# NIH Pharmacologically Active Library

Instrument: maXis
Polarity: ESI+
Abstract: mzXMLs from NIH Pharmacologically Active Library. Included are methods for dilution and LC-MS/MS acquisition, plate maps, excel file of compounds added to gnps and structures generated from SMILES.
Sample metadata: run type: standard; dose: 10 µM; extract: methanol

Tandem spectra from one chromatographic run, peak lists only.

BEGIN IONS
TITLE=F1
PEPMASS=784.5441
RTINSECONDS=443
75.9364 16
87.9994 11
107.0719 18
122.0963 100
123.0959 13
124.0888 25
151.8253 13
255.1046 10
284.8556 10
383.1437 17
384.1346 17
427.8339 11
439.1830 12
451.3925 12
452.2776 11
497.2695 11
504.3381 13
551.3284 15
581.4164 14
607.3801 12
685.4398 18
784.5389 12
END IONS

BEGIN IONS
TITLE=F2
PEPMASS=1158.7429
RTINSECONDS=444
193.1639 5
310.2976 5
310.8238 4
354.2177 4
358.3086 5
376.4503 5
437.1929 5
457.9071 5
474.3900 5
490.8733 5
495.3105 6
496.2928 100
497.2923 23
498.2974 5
498.4302 4
499.3762 5
685.1362 6
685.4323 85
686.4379 33
687.4446 13
688.4520 9
704.4731 5
END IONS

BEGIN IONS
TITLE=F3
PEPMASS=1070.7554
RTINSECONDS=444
150.0917 19
151.1029 13
169.1121 13
192.1396 13
206.1435 12
221.1743 52
250.1758 27
251.1815 12
252.1824 12
266.1756 16
328.0675 16
350.9030 12
362.2928 16
406.2797 15
409.4373 14
411.2868 14
552.3411 12
581.6426 13
685.4348 100
686.2410 13
686.4354 70
687.4362 31
END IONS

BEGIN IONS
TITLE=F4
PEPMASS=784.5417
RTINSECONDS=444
49.8998 11
92.9592 10
118.0323 11
122.0965 100
123.0966 43
189.1246 10
260.1875 11
375.3313 10
383.1488 10
440.1966 9
452.3095 9
452.7937 11
495.2582 22
496.2502 12
497.2570 10
503.2710 10
528.0223 11
551.3273 12
552.3552 15
575.0995 9
607.3928 22
685.4341 17
END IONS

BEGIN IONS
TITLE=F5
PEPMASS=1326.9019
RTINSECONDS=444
293.1349 6
357.9132 6
439.2051 19
440.1974 8
495.2649 70
495.9752 6
496.2681 24
497.2481 9
497.2781 8
551.3290 74
552.3273 39
553.3321 7
607.3922 57
608.3889 46
608.6612 7
609.3958 10
663.4475 100
664.4531 30
665.4505 16
666.5204 6
685.4270 7
797.8411 6
END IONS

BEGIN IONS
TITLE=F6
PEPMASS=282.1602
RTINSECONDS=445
74.9184 14
93.0590 15
107.0540 19
120.0552 26
120.0954 14
123.0822 17
129.0574 14
134.0611 14
141.9111 14
146.0666 14
154.0628 24
168.0887 16
179.9463 14
181.0896 28
183.0755 24
197.1034 13
198.0994 15
226.0977 100
226.1615 16
250.0881 15
266.1201 16
282.1618 34
END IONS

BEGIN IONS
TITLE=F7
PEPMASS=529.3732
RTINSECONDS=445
107.0849 13
120.0692 12
126.8892 12
141.0707 13
193.1694 13
196.1322 14
210.1461 13
251.1468 17
261.1194 12
265.2054 22
283.0047 14
344.9076 12
354.6973 14
359.1681 14
378.2751 13
471.9482 13
477.4075 12
477.4727 16
483.3794 14
507.2480 12
527.4031 16
529.3708 100
END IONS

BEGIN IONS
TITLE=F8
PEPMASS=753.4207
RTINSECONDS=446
94.0667 44
214.1320 23
222.1448 12
307.1050 14
339.9981 15
383.1442 17
384.1194 15
474.2729 12
488.1563 14
495.2703 12
530.3710 13
597.3666 15
598.2960 13
607.4095 16
609.2535 15
685.4308 100
686.4424 37
687.4288 17
689.8954 12
749.5577 15
751.0146 14
751.5381 17
END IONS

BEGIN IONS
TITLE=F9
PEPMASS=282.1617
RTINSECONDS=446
93.0724 20
94.0754 19
105.0464 24
105.0697 41
106.0540 47
107.0520 52
119.0860 30
120.0537 79
128.0577 22
135.0828 22
147.0844 19
154.0664 56
155.0704 24
180.0851 22
183.0697 70
184.1068 29
196.0820 28
223.1247 26
226.0984 100
227.1012 20
228.0991 26
282.1611 82
END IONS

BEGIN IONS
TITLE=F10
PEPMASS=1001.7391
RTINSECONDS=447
339.2872 100
340.2887 20
495.2603 7
496.2618 5
551.3260 5
607.3873 7
685.4317 22
686.4006 5
686.4396 7
687.4462 9
END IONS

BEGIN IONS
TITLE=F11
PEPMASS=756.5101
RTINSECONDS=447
94.0657 42
95.0936 32
115.0757 30
117.0935 23
120.0539 23
129.9860 22
172.1408 23
201.8256 26
223.1039 25
243.1309 23
282.1589 25
430.2954 25
436.5146 28
510.8222 23
607.3835 24
685.4352 88
686.4408 100
687.4353 39
688.5367 25
689.9474 28
752.4521 27
756.5194 34
END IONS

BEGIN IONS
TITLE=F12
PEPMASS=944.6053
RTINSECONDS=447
88.8792 19
106.1232 16
128.9579 16
199.1512 18
226.1064 17
282.1599 55
284.1821 16
285.1212 20
285.2009 22
287.2120 18
308.1032 17
383.1422 24
439.2023 28
490.1194 16
495.2674 100
496.2656 28
551.3377 37
607.3815 90
608.3965 24
663.4406 63
664.3638 17
665.4579 24
END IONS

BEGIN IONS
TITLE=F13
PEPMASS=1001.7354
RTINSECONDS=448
339.2882 100
340.2913 25
341.2990 6
685.4301 16
686.4394 6
687.4515 4
END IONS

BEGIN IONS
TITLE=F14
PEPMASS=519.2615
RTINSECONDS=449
108.9423 6
123.1175 8
135.1093 8
179.0396 7
244.0938 7
251.0466 6
252.0515 6
265.7871 7
290.1505 6
307.1165 6
334.1660 6
345.2438 6
363.1602 6
368.3538 6
389.2460 6
419.2285 6
489.2031 6
498.5711 6
516.1347 7
517.3201 6
517.3937 7
519.2599 100
END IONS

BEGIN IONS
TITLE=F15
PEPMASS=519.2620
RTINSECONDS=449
161.1458 5
204.1905 4
218.8818 5
251.0428 4
251.1389 5
253.1281 5
254.0504 5
257.0538 4
307.1025 6
315.2356 4
354.4197 5
364.1715 4
399.7411 5
419.2408 4
424.0468 4
503.2173 4
504.2264 5
506.2485 4
517.3495 6
517.3638 5
517.3773 11
519.2583 100
END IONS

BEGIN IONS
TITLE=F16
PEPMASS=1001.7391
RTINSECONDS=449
337.1123 9
338.2596 5
339.2878 100
340.2882 17
341.2756 5
341.2831 6
341.2896 4
342.2622 4
495.2696 6
496.2735 5
552.3396 6
607.3895 4
685.4330 26
686.4313 14
END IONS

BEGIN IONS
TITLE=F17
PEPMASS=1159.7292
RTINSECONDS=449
497.2784 35
498.2816 7
499.3795 4
501.3881 5
519.2592 5
685.4332 100
686.4359 46
687.4385 10
688.4445 8
END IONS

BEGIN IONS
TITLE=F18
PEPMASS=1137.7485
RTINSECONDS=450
327.0711 9
363.1714 11
436.5019 7
439.2005 17
440.2004 11
472.3425 8
472.3748 8
495.2643 100
496.2628 33
497.2690 11
519.2470 11
549.2176 8
551.3256 64
552.3279 27
553.3306 9
607.3908 74
608.3875 31
609.3873 26
663.4540 69
664.4547 43
665.4558 14
685.4362 11
END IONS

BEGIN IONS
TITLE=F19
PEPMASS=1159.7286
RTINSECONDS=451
497.2769 35
498.2756 10
685.4312 100
686.4387 43
687.4476 14
688.4507 4
END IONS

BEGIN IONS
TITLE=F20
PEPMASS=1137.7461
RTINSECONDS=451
307.1079 9
363.1783 8
383.1336 5
419.2509 6
439.2029 27
473.3579 10
479.2833 6
495.2651 72
496.2696 26
497.2763 9
519.2682 6
551.3253 100
552.3303 19
553.3369 11
607.3882 80
608.3904 20
609.3926 6
663.4505 59
664.4599 38
665.4540 7
685.4425 12
686.4413 6
END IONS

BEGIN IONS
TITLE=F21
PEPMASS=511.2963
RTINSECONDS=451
88.0723 31
147.1171 22
165.9537 22
173.0925 32
185.1331 26
219.0025 25
229.1577 59
273.1708 25
275.1154 32
275.7029 20
311.3009 27
320.8008 20
349.2865 21
375.2269 23
381.7991 47
409.3162 28
423.4446 23
487.3209 25
508.3333 43
508.4856 20
509.2488 30
511.2964 100
END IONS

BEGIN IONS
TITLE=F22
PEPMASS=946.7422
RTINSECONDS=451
251.0481 35
285.1312 18
285.1963 35
286.2216 21
307.1124 36
363.1737 84
364.1745 28
419.2306 59
420.2329 18
439.2028 41
475.2958 26
476.3011 15
495.2640 100
496.2660 26
519.2552 17
520.2485 18
551.3246 50
552.3297 32
607.3826 65
608.3854 34
663.4506 34
664.4555 20
END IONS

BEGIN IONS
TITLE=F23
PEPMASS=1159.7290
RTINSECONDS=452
441.2151 4
442.2222 5
497.2788 36
498.2775 11
685.4340 100
686.4372 54
687.4390 11
END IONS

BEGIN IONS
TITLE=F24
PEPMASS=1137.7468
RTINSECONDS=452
363.1706 8
364.1664 7
383.1427 10
419.2286 7
439.2033 18
440.1999 13
472.3755 7
473.3779 8
495.2639 82
496.2675 23
497.2686 6
551.3280 81
552.3289 37
554.3319 6
607.3906 53
608.3970 22
609.3997 9
663.4511 100
664.4540 32
665.4539 11
685.4257 9
686.4395 10
END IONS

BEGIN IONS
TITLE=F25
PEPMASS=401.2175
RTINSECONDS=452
91.0519 35
179.9888 29
185.1284 30
191.1441 28
194.0083 28
203.1395 42
209.9699 28
210.0536 29
222.0242 37
223.0145 28
225.1507 30
234.0163 30
239.9971 34
263.0474 42
268.1967 39
270.9678 29
324.6622 29
325.1482 46
340.3501 32
352.6781 100
353.6593 30
354.8918 30
END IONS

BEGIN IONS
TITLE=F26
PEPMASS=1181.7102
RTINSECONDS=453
519.2579 100
520.2633 31
521.2662 5
523.3765 8
685.4341 12
686.4480 4
END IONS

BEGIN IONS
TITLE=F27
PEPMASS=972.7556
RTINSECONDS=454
306.1884 14
309.1298 23
309.2045 11
310.1389 24
312.2599 12
313.2158 11
439.2036 37
440.2047 14
494.1060 12
495.2699 100
496.2669 38
497.2768 64
498.2872 22
519.2643 22
551.3292 46
552.3304 35
607.3889 84
608.3862 33
663.4457 63
664.4570 31
685.4300 33
686.4389 16
END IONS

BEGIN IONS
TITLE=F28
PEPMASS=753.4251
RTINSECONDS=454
94.0691 28
109.1003 15
215.1582 14
261.0773 15
296.2951 15
298.1892 16
302.2436 14
329.1604 15
495.2586 21
496.2736 22
497.2743 19
519.2623 22
551.3092 21
648.4211 15
662.4258 14
664.4507 16
671.4153 15
685.4335 100
686.4274 36
687.4535 37
691.9299 15
750.9620 16
END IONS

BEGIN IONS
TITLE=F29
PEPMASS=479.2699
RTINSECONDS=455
67.0404 8
131.0845 7
173.9842 7
194.0585 7
201.1646 7
233.0252 6
251.0461 24
252.0533 17
253.0547 8
255.0573 10
307.1064 23
308.1135 9
347.9825 8
361.1777 7
364.1711 8
365.1488 6
365.1796 6
365.2134 8
370.4007 7
441.4648 7
463.5291 7
479.2665 100
END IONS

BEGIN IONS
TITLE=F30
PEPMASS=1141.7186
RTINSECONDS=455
364.1774 7
383.1528 5
439.1937 7
457.2849 6
479.2672 100
480.2673 36
480.3940 7
481.2780 9
495.2675 29
496.2686 25
551.3260 19
552.3302 25
607.3879 26
608.3865 19
663.4490 23
664.4565 20
665.4547 7
666.4601 6
685.4371 81
686.4369 49
687.4405 19
688.4362 6
END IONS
